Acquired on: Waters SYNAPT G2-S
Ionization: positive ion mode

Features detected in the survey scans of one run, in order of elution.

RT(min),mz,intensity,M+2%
11.72,439.282,8.7e3,-
11.72,496.338,4.3e3,-
11.72,231.138,3.1e3,-
11.79,627.314,7.7e3,-
11.79,617.365,6.8e3,-
11.79,339.289,6.3e3,-
11.79,664.368,5.5e3,-
11.79,677.381,4.2e3,-
11.79,375.303,3.9e3,-
11.79,563.295,3.0e3,-
11.87,445.329,1.1e4,-
11.87,281.226,1.1e4,-
11.87,269.226,8.0e3,-
11.87,267.210,7.7e3,-
11.87,569.306,6.5e3,-
11.87,123.117,6.2e3,-
11.87,283.241,4.6e3,-
11.93,212.970,1.2e4,-
11.93,369.314,6.6e3,-
11.93,619.379,6.1e3,-
11.93,315.053,5.5e3,-
11.93,609.299,5.3e3,-
11.93,194.959,4.9e3,-
12.00,527.317,6.4e3,-
12.00,515.332,6.1e3,-
12.08,603.350,9.6e3,-
12.08,587.354,3.4e3,-
12.08,559.321,3.1e3,-
12.08,361.200,2.9e3,-
12.08,491.113,2.6e3,-
12.14,397.161,7.9e3,-
12.14,383.218,6.8e3,-
12.14,303.231,4.3e3,-
12.14,325.215,3.8e3,-
12.14,196.975,3.3e3,-
12.14,259.169,2.7e3,-
12.23,525.313,1.0e4,-
12.23,285.221,9.8e3,-
12.23,648.371,6.1e3,-
12.23,221.081,6.1e3,-
